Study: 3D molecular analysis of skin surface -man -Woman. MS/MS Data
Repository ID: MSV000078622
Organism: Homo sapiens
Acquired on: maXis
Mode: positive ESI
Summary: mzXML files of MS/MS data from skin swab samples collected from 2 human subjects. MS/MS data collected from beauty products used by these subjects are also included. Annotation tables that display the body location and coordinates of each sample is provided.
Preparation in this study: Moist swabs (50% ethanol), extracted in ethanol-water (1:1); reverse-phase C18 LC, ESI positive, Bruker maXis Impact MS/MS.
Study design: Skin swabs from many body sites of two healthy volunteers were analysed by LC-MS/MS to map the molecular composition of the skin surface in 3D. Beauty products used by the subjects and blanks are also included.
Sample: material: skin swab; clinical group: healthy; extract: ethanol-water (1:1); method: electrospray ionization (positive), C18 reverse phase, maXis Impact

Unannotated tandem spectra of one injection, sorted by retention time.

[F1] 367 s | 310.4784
291.1883 : 100.0 | 281.3048 : 46.1 | 280.3045 : 51.3 | 247.0888 : 76.3 | 239.0359 : 68.4 | 224.1102 : 76.3 | 199.7956 : 63.1 | 199.0903 : 48.7 | 179.9545 : 56.6 | 155.1011 : 48.7 | 131.0827 : 64.5 | 126.0942 : 73.7 | 98.0675 : 65.8 | 91.0567 : 80.3

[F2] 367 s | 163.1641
161.1079 : 71.0 | 149.1233 : 95.2 | 146.0830 : 66.2 | 131.0621 : 95.2 | 122.9679 : 71.0 | 106.9022 : 46.8 | 105.0301 : 90.3 | 104.9873 : 100.0 | 83.9919 : 74.2

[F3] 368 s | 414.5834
412.3346 : 100.0 | 394.3186 : 42.5 | 378.1514 : 42.5 | 376.1845 : 41.6 | 371.1612 : 42.5 | 348.2719 : 39.8 | 308.2527 : 43.4 | 296.2655 : 75.2 | 295.2628 : 55.8 | 288.0600 : 38.9 | 282.2941 : 38.1 | 144.1005 : 46.9 | 100.0679 : 38.1 | 95.0839 : 39.8

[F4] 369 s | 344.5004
342.3618 : 57.8 | 342.3228 : 48.9 | 326.2944 : 56.7 | 315.2191 : 65.5 | 312.1637 : 48.9 | 301.9999 : 55.5 | 297.2999 : 51.1 | 283.2612 : 100.0 | 252.1696 : 43.3 | 229.1549 : 43.3 | 164.0742 : 58.9 | 163.0773 : 58.9 | 105.0303 : 53.3 | 102.0843 : 61.1

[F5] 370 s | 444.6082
442.7956 : 75.4 | 442.3927 : 72.3 | 440.1982 : 69.2 | 417.2480 : 73.8 | 415.2467 : 93.9 | 401.7068 : 100.0 | 375.4159 : 98.5 | 290.2043 : 70.8 | 283.2742 : 75.4 | 266.1691 : 67.7 | 260.1685 : 75.4 | 243.0921 : 81.6 | 229.0669 : 97.0 | 143.0844 : 67.7

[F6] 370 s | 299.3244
297.2282 : 62.3 | 283.2603 : 58.0 | 282.3067 : 85.5 | 281.1611 : 94.2 | 257.2466 : 68.1 | 234.2029 : 56.5 | 210.1930 : 56.5 | 195.7660 : 100.0 | 166.0523 : 82.6 | 137.0050 : 78.3 | 135.1134 : 73.9 | 131.0780 : 69.6 | 121.1017 : 63.8 | 95.0817 : 72.5

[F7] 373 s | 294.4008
277.2148 : 53.9 | 195.1352 : 27.9 | 189.1283 : 27.9 | 174.0230 : 33.8 | 173.0898 : 29.9 | 160.1526 : 32.5 | 160.1310 : 100.0 | 159.8908 : 33.1 | 149.1359 : 31.8 | 148.0904 : 30.5 | 107.0465 : 31.8 | 99.0851 : 41.6 | 98.9070 : 33.8 | 97.0654 : 28.6

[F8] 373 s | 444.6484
404.0525 : 83.0 | 382.3654 : 86.5 | 367.1511 : 72.9 | 355.1832 : 79.7 | 341.2048 : 72.9 | 332.1723 : 71.2 | 298.1019 : 76.3 | 263.0789 : 100.0 | 258.9961 : 71.2 | 245.1292 : 74.6 | 186.1466 : 78.0 | 181.0189 : 71.2 | 157.0055 : 72.9 | 102.0884 : 79.7

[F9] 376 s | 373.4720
371.3619 : 100.0 | 371.2677 : 32.3 | 371.1615 : 43.9 | 356.2708 : 32.3 | 354.3430 : 43.9 | 333.1465 : 50.8 | 312.3267 : 30.8 | 311.3123 : 42.3 | 310.3086 : 86.2 | 297.2426 : 63.1 | 283.2657 : 32.3 | 241.8623 : 45.4 | 233.2328 : 31.5 | 127.0322 : 33.1

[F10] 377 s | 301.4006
299.3084 : 66.7 | 283.2234 : 56.1 | 282.3129 : 66.7 | 227.1949 : 48.5 | 215.1785 : 31.8 | 212.8528 : 48.5 | 212.2378 : 77.3 | 209.1901 : 36.4 | 195.0264 : 51.5 | 193.1885 : 43.9 | 191.1776 : 100.0 | 164.1504 : 51.5 | 151.1079 : 50.0 | 121.1040 : 71.2

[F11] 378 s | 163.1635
161.1103 : 100.0 | 147.0795 : 54.1 | 130.8525 : 93.4 | 126.9669 : 67.2 | 120.0747 : 83.6 | 106.0541 : 59.0 | 106.0357 : 73.7 | 105.0306 : 77.0

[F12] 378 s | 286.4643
284.3309 : 100.0 | 284.0410 : 31.8 | 269.3043 : 31.8 | 267.0982 : 34.8 | 253.1967 : 49.2 | 245.8921 : 28.8 | 207.1691 : 35.6 | 202.9975 : 32.6 | 170.0217 : 31.8 | 144.1001 : 37.1 | 137.0957 : 31.8 | 135.0413 : 30.3 | 107.0482 : 31.1 | 82.0196 : 37.9
